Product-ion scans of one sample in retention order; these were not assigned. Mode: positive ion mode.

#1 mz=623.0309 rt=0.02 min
- 623.033 | 976
- 559.019 | 52
- 558.016 | 347
- 541.010 | 131
- 540.006 | 999
- 478.987 | 84
- 477.990 | 441
- 475.993 | 257
- 457.987 | 70
- 455.988 | 214
- 415.973 | 163
- 413.974 | 153
- 411.982 | 41
- 395.969 | 42
- 393.970 | 243
- 391.973 | 37
- 373.968 | 44
- 353.955 | 60
- 352.948 | 35
- 351.961 | 112
- 331.953 | 103
- 329.961 | 46
- 311.944 | 49
- 291.938 | 37
- 290.927 | 44
- 289.943 | 81
- 287.950 | 50
- 274.933 | 41
- 269.938 | 44
- 204.973 | 43
- 125.992 | 42

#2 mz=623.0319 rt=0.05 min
- 623.031 | 901
- 559.023 | 38
- 558.017 | 290
- 541.009 | 155
- 540.006 | 999
- 478.980 | 46
- 477.987 | 362
- 475.995 | 208
- 457.978 | 51
- 455.989 | 190
- 455.927 | 35
- 415.975 | 140
- 413.976 | 136
- 411.977 | 33
- 395.967 | 40
- 393.971 | 251
- 391.968 | 41
- 373.965 | 48
- 371.961 | 34
- 354.940 | 37
- 353.949 | 41
- 352.949 | 40
- 351.955 | 92
- 333.950 | 41
- 331.952 | 112
- 329.960 | 34
- 291.938 | 51
- 290.926 | 48
- 289.943 | 59
- 287.947 | 58
- 274.932 | 36
- 269.939 | 51
- 204.974 | 37
- 125.994 | 36

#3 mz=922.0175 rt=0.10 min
- 922.008 | 999
- 775.177 | 53
- 564.968 | 63

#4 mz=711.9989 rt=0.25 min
- 509.085 | 96
- 444.944 | 98
- 410.853 | 166
- 385.939 | 163
- 376.970 | 98
- 374.926 | 180
- 362.921 | 233
- 352.900 | 271
- 327.011 | 102
- 312.876 | 96
- 306.947 | 834
- 305.959 | 856
- 300.907 | 112
- 280.098 | 136
- 242.924 | 277
- 238.960 | 327
- 237.979 | 406
- 234.899 | 139
- 232.902 | 242
- 227.958 | 95
- 227.049 | 93
- 226.951 | 948
- 221.028 | 116
- 218.920 | 123
- 216.921 | 383
- 212.992 | 135
- 191.043 | 481
- 191.012 | 95
- 173.036 | 95
- 170.971 | 999
- 169.989 | 803
- 169.961 | 145
- 160.037 | 112
- 158.966 | 633
- 140.064 | 120
- 106.955 | 92

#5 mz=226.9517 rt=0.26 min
- 160.039 | 109
- 142.088 | 999
- 142.054 | 45
- 124.077 | 43
- 116.077 | 33
- 116.048 | 111
- 114.066 | 171
- 96.084 | 44

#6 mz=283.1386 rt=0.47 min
- 281.146 | 57
- 263.014 | 49
- 240.990 | 41
- 224.100 | 46
- 217.998 | 43
- 194.090 | 68
- 178.108 | 70
- 178.063 | 43
- 172.109 | 40
- 156.078 | 69
- 153.043 | 168
- 152.058 | 233
- 151.124 | 40
- 151.062 | 999
- 150.080 | 155
- 138.058 | 135
- 136.049 | 49
- 136.015 | 42
- 129.069 | 63
- 128.077 | 70
- 124.091 | 64
- 113.053 | 53
- 110.073 | 451
- 110.028 | 63
- 95.060 | 59

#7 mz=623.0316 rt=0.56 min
- 623.031 | 822
- 558.997 | 37
- 558.018 | 345
- 557.914 | 36
- 541.005 | 111
- 540.006 | 999
- 495.999 | 49
- 478.984 | 49
- 477.987 | 374
- 475.991 | 215
- 457.984 | 42
- 455.989 | 185
- 435.980 | 36
- 416.969 | 38
- 415.968 | 177
- 413.974 | 151
- 395.973 | 50
- 393.973 | 277
- 391.969 | 38
- 373.969 | 65
- 354.934 | 41
- 353.948 | 47
- 351.961 | 85
- 333.945 | 32
- 331.952 | 126
- 311.952 | 33
- 290.923 | 57
- 289.953 | 52
- 287.951 | 54
- 287.930 | 36
- 269.932 | 36
- 267.944 | 40
- 265.945 | 36
- 248.979 | 41
- 204.977 | 51
- 125.985 | 34

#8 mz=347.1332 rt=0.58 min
- 347.137 | 215
- 319.193 | 53
- 319.135 | 242
- 319.105 | 63
- 303.138 | 61
- 302.131 | 148
- 301.129 | 999
- 301.027 | 54
- 293.121 | 111
- 286.130 | 59
- 285.120 | 69
- 283.108 | 104
- 259.100 | 53
- 257.011 | 56
- 251.144 | 54
- 248.116 | 56
- 247.121 | 197
- 235.068 | 62
- 232.094 | 55
- 210.104 | 63
- 208.029 | 80
- 206.065 | 73
- 203.005 | 55
- 202.079 | 70
- 199.028 | 55
- 184.998 | 59
- 170.059 | 108
- 167.088 | 97
- 166.078 | 118
- 160.032 | 71
- 155.060 | 68
- 138.059 | 76
- 136.050 | 54
- 96.045 | 69

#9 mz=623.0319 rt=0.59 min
- 623.032 | 999
- 559.022 | 46
- 558.012 | 267
- 557.943 | 66
- 541.009 | 147
- 540.007 | 964
- 478.979 | 75
- 477.992 | 458
- 475.996 | 216
- 457.992 | 66
- 455.991 | 191
- 415.975 | 151
- 414.960 | 43
- 413.974 | 129
- 395.961 | 45
- 393.969 | 241
- 391.976 | 48
- 373.962 | 71
- 354.942 | 39
- 353.954 | 51
- 351.966 | 84
- 333.946 | 41
- 331.949 | 91
- 329.958 | 37
- 311.944 | 38
- 309.936 | 37
- 291.935 | 52
- 290.925 | 54
- 289.945 | 76
- 287.944 | 40
- 274.937 | 38
- 269.936 | 49
- 248.985 | 33
- 245.942 | 51
- 204.973 | 34
- 125.994 | 33

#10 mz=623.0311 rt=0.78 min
- 623.033 | 886
- 559.022 | 44
- 558.017 | 333
- 541.009 | 143
- 540.007 | 999
- 494.010 | 32
- 478.985 | 48
- 477.991 | 407
- 475.994 | 255
- 457.984 | 41
- 455.988 | 207
- 416.961 | 37
- 415.969 | 138
- 413.976 | 152
- 411.980 | 38
- 395.965 | 33
- 393.970 | 245
- 391.973 | 31
- 373.956 | 39
- 353.952 | 59
- 352.945 | 33
- 351.963 | 75
- 349.963 | 38
- 333.946 | 36
- 331.954 | 137
- 329.953 | 41
- 309.953 | 39
- 291.937 | 54
- 290.920 | 44
- 289.943 | 84
- 287.948 | 63
- 269.935 | 31
- 247.933 | 46
- 245.938 | 33
- 204.972 | 37
- 125.992 | 35

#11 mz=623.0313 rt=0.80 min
- 623.031 | 871
- 559.020 | 45
- 558.017 | 306
- 541.011 | 114
- 540.007 | 999
- 478.981 | 49
- 477.990 | 372
- 475.995 | 254
- 457.978 | 53
- 455.989 | 203
- 416.965 | 37
- 415.973 | 145
- 413.974 | 146
- 395.967 | 49
- 393.970 | 233
- 373.962 | 50
- 371.971 | 47
- 353.956 | 49
- 352.948 | 33
- 351.962 | 81
- 349.962 | 36
- 333.954 | 51
- 331.954 | 147
- 329.957 | 41
- 311.945 | 48
- 291.939 | 62
- 290.925 | 45
- 289.941 | 77
- 287.945 | 47
- 274.932 | 32
- 269.936 | 41
- 267.940 | 35
- 245.936 | 41
- 204.978 | 36
- 125.993 | 53

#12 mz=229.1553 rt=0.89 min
- 229.158 | 999
- 204.070 | 51
- 188.068 | 104
- 167.026 | 49
- 164.060 | 46
- 157.064 | 46
- 154.937 | 46
- 153.067 | 63
- 142.085 | 556
- 142.052 | 96
- 136.074 | 55
- 115.025 | 48
- 114.089 | 50
- 114.063 | 79
- 114.037 | 61
- 110.074 | 96

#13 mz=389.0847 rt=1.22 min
- 389.079 | 349
- 371.074 | 55
- 362.049 | 60
- 331.130 | 52
- 327.084 | 77
- 265.122 | 53
- 265.068 | 59
- 257.097 | 58
- 244.043 | 103
- 243.066 | 87
- 243.026 | 60
- 242.053 | 999
- 239.102 | 50
- 239.074 | 143
- 238.079 | 49
- 235.078 | 62
- 234.079 | 316
- 234.016 | 48
- 224.048 | 81
- 216.070 | 202
- 206.047 | 216
- 206.016 | 48
- 201.060 | 59
- 198.066 | 74
- 196.058 | 65
- 162.035 | 69
- 149.028 | 118
- 143.035 | 54

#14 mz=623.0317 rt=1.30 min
- 623.033 | 899
- 602.028 | 33
- 559.018 | 34
- 558.016 | 351
- 541.011 | 119
- 540.008 | 999
- 478.985 | 54
- 477.989 | 389
- 475.993 | 198
- 457.983 | 67
- 455.990 | 233
- 415.971 | 158
- 413.976 | 170
- 411.977 | 33
- 395.964 | 44
- 393.969 | 204
- 373.970 | 37
- 353.954 | 41
- 351.958 | 103
- 333.947 | 37
- 331.953 | 126
- 329.959 | 39
- 291.939 | 38
- 290.926 | 53
- 289.944 | 92
- 287.947 | 63
- 274.935 | 38
- 269.937 | 44
- 247.933 | 39
- 245.938 | 41
- 204.976 | 48

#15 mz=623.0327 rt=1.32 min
- 623.033 | 876
- 559.021 | 38
- 558.019 | 279
- 541.010 | 111
- 540.007 | 999
- 478.982 | 50
- 477.988 | 354
- 476.997 | 37
- 475.993 | 207
- 457.983 | 52
- 455.987 | 191
- 416.960 | 32
- 415.973 | 156
- 413.975 | 131
- 395.965 | 37
- 393.971 | 217
- 391.977 | 37
- 373.961 | 49
- 353.955 | 39
- 351.962 | 91
- 333.952 | 35
- 331.953 | 96
- 329.958 | 35
- 311.947 | 32
- 309.952 | 32
- 290.928 | 33
- 289.945 | 67
- 287.949 | 42
- 269.936 | 46
- 125.991 | 32

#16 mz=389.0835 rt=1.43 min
- 389.082 | 456
- 363.099 | 93
- 361.230 | 42
- 327.075 | 116
- 286.099 | 42
- 265.065 | 60
- 253.083 | 58
- 244.053 | 161
- 243.061 | 169
- 242.049 | 999
- 242.012 | 108
- 239.089 | 75
- 236.077 | 89
- 235.082 | 109
- 234.083 | 419
- 234.012 | 45
- 224.046 | 42
- 223.139 | 40
- 218.052 | 56
- 217.075 | 86
- 216.072 | 486
- 216.027 | 41
- 209.080 | 40
- 206.043 | 263
- 198.064 | 69
- 194.083 | 48
- 190.040 | 60
- 180.036 | 38
- 179.080 | 41
- 153.025 | 46
- 152.086 | 67
- 95.055 | 41

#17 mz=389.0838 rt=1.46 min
- 389.078 | 250
- 371.054 | 30
- 337.111 | 30
- 335.134 | 31
- 327.076 | 63
- 298.062 | 30
- 269.089 | 34
- 265.069 | 75
- 260.043 | 31
- 257.098 | 39
- 244.047 | 59
- 243.059 | 149
- 242.050 | 999
- 241.997 | 34
- 239.084 | 40
- 236.080 | 133
- 235.083 | 39
- 234.081 | 470
- 225.049 | 41
- 224.046 | 116
- 218.070 | 44
- 218.052 | 38
- 217.074 | 122
- 216.075 | 346
- 207.030 | 45
- 206.082 | 33
- 206.040 | 379
- 198.068 | 61
- 180.056 | 53
- 162.041 | 36
- 138.064 | 35

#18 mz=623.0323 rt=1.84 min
- 623.030 | 836
- 559.023 | 42
- 558.015 | 328
- 541.010 | 135
- 540.006 | 999
- 494.005 | 38
- 478.986 | 38
- 477.987 | 378
- 476.995 | 33
- 475.992 | 220
- 457.982 | 59
- 455.990 | 213
- 415.973 | 137
- 414.963 | 35
- 413.976 | 135
- 395.967 | 33
- 393.970 | 238
- 391.971 | 32
- 373.960 | 54
- 371.964 | 36
- 353.949 | 42
- 351.962 | 107
- 349.962 | 32
- 333.947 | 49
- 331.953 | 113
- 329.959 | 42
- 311.950 | 33
- 292.927 | 36
- 291.943 | 38
- 290.926 | 43
- 289.941 | 74
- 287.947 | 47
- 274.934 | 33
- 269.935 | 47
- 245.937 | 43
- 204.977 | 33

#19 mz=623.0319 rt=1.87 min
- 623.031 | 942
- 559.017 | 43
- 558.015 | 295
- 541.011 | 126
- 540.006 | 999
- 478.977 | 49
- 477.988 | 368
- 475.993 | 233
- 457.983 | 83
- 455.987 | 215
- 416.957 | 32
- 415.972 | 168
- 413.978 | 149
- 395.967 | 38
- 393.970 | 249
- 373.961 | 45
- 353.957 | 54
- 351.963 | 81
- 349.963 | 33
- 333.950 | 40
- 331.954 | 117
- 329.957 | 45
- 309.953 | 32
- 291.943 | 48
- 290.929 | 38
- 289.943 | 68
- 287.947 | 56
- 274.935 | 35
- 269.937 | 63
- 125.992 | 32

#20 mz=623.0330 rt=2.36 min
- 623.033 | 999
- 559.018 | 36
- 558.018 | 347
- 541.010 | 119
- 540.004 | 981
- 478.987 | 51
- 477.990 | 380
- 475.993 | 253
- 457.981 | 65
- 455.986 | 202
- 415.972 | 160
- 413.973 | 144
- 395.968 | 43
- 393.971 | 243
- 353.949 | 51
- 352.951 | 42
- 351.960 | 85
- 349.964 | 37
- 331.954 | 128
- 309.945 | 36
- 291.941 | 47
- 290.926 | 41
- 289.943 | 88
- 287.949 | 60
- 269.938 | 40
- 247.935 | 36
- 125.993 | 36

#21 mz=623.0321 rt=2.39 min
- 623.031 | 853
- 559.021 | 40
- 558.017 | 341
- 541.011 | 125
- 540.006 | 999
- 478.986 | 46
- 477.989 | 394
- 475.993 | 211
- 457.984 | 50
- 455.989 | 193
- 415.971 | 139
- 413.977 | 150
- 395.971 | 42
- 393.970 | 209
- 391.974 | 31
- 373.967 | 40
- 353.960 | 46
- 352.944 | 33
- 351.961 | 97
- 349.967 | 33
- 333.948 | 30
- 331.952 | 130
- 311.948 | 34
- 309.957 | 31
- 291.941 | 48
- 290.928 | 48
- 289.944 | 53
- 287.948 | 64
- 274.931 | 39
- 269.938 | 57
- 125.994 | 36

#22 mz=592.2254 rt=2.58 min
- 494.266 | 106
- 478.257 | 67
- 476.244 | 193
- 460.248 | 73
- 460.214 | 90
- 459.233 | 111
- 458.232 | 225
- 369.238 | 109
- 352.239 | 95
- 351.230 | 329
- 350.145 | 109
- 336.230 | 78
- 335.240 | 138
- 334.219 | 232
- 333.220 | 620
- 323.219 | 107
- 315.212 | 100
- 253.158 | 117
- 249.160 | 67
- 241.156 | 69
- 239.121 | 74
- 237.151 | 100
- 227.143 | 189
- 225.136 | 75
- 223.149 | 104
- 215.145 | 175
- 213.130 | 121
- 210.059 | 74
- 209.137 | 250
- 209.069 | 133
- 208.066 | 999
- 197.128 | 74
- 193.099 | 67
- 157.101 | 76
- 155.084 | 165
- 126.023 | 341

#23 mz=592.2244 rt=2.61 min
- 478.260 | 162
- 476.236 | 252
- 460.244 | 126
- 459.226 | 151
- 458.226 | 325
- 369.248 | 236
- 351.229 | 471
- 335.230 | 144
- 334.220 | 212
- 333.219 | 932
- 315.212 | 375
- 309.193 | 118
- 291.169 | 220
- 289.188 | 154
- 259.159 | 121
- 248.093 | 162
- 241.161 | 178
- 239.141 | 164
- 227.144 | 137
- 224.154 | 122
- 223.152 | 435
- 215.144 | 297
- 213.127 | 122
- 209.134 | 209
- 209.107 | 113
- 209.064 | 125
- 208.064 | 999
- 195.123 | 136
- 187.112 | 125
- 185.130 | 125
- 163.106 | 113
- 157.100 | 237
- 155.090 | 125
- 145.101 | 137
- 126.022 | 832
- 119.084 | 115

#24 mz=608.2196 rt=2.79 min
- 494.257 | 195
- 493.245 | 312
- 492.239 | 609
- 476.244 | 620
- 474.227 | 386
- 460.258 | 272
- 458.231 | 323
- 456.221 | 438
- 385.237 | 188
- 368.234 | 246
- 367.225 | 671
- 351.235 | 289
- 350.218 | 464
- 349.216 | 872
- 335.241 | 219
- 335.211 | 243
- 333.208 | 224
- 331.201 | 782
- 321.216 | 186
- 314.148 | 218
- 313.184 | 217
- 288.114 | 202
- 286.110 | 195
- 213.128 | 204
- 209.134 | 248
- 208.066 | 999
- 197.130 | 233
- 189.128 | 215
- 187.113 | 207
- 175.116 | 195
- 173.103 | 264
- 163.113 | 354
- 161.100 | 197
- 159.119 | 205
- 148.004 | 264
- 126.022 | 916

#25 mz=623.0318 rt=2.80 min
- 623.031 | 905
- 559.019 | 44
- 558.017 | 339
- 541.011 | 116
- 540.006 | 999
- 478.990 | 53
- 477.989 | 375
- 475.994 | 227
- 457.981 | 57
- 455.987 | 198
- 415.973 | 142
- 413.976 | 148
- 395.968 | 44
- 393.970 | 230
- 373.966 | 44
- 353.957 | 52
- 351.958 | 84
- 333.951 | 38
- 331.953 | 122
- 329.957 | 43
- 291.937 | 41
- 290.930 | 47
- 289.944 | 79
- 287.949 | 48
- 269.938 | 52
- 245.937 | 35
- 125.993 | 39

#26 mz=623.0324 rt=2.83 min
- 623.032 | 999
- 559.021 | 44
- 558.016 | 316
- 541.007 | 115
- 540.006 | 977
- 478.987 | 46
- 477.989 | 373
- 475.994 | 205
- 457.984 | 68
- 455.987 | 182
- 415.973 | 147
- 413.976 | 136
- 395.966 | 38
- 393.971 | 203
- 373.961 | 45
- 353.954 | 57
- 351.959 | 84
- 331.954 | 118
- 329.958 | 51
- 291.941 | 44
- 290.928 | 39
- 289.943 | 69
- 287.949 | 41
- 269.939 | 37

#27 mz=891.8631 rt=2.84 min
- 480.274 | 79
- 479.266 | 78
- 478.260 | 274
- 463.266 | 61
- 462.260 | 200
- 461.253 | 319
- 460.249 | 999
- 336.238 | 38
- 335.235 | 139
- 316.160 | 47
- 314.142 | 40
- 157.102 | 32

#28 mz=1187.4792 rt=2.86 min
- 498.284 | 116
- 496.271 | 33
- 481.279 | 71
- 480.276 | 247
- 479.264 | 80
- 478.261 | 283
- 464.268 | 32
- 463.267 | 118
- 462.263 | 515
- 461.253 | 295
- 460.250 | 999
- 337.250 | 46
- 335.236 | 94
- 316.158 | 37
- 126.023 | 31

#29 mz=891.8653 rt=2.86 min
- 498.283 | 90
- 481.282 | 57
- 480.276 | 240
- 479.265 | 80
- 478.261 | 248
- 464.268 | 51
- 463.267 | 161
- 462.264 | 549
- 461.254 | 283
- 460.250 | 999
- 337.250 | 58
- 336.238 | 35
- 335.237 | 127
- 316.158 | 39
- 314.143 | 38
- 157.103 | 31
- 126.023 | 36

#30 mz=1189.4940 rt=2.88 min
- 499.289 | 53
- 498.286 | 171
- 496.271 | 39
- 482.275 | 31
- 481.280 | 109
- 480.275 | 398
- 479.265 | 79
- 478.262 | 308
- 464.271 | 74
- 463.269 | 266
- 462.264 | 823
- 461.253 | 302
- 460.250 | 999
- 337.252 | 74
- 335.234 | 101
- 316.155 | 41
- 126.024 | 43

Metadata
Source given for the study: animalia
Mass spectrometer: maXis
Preparation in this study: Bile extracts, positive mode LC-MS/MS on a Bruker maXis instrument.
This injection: material: bile; method: positive mode LC-MS/MS, maXis
Data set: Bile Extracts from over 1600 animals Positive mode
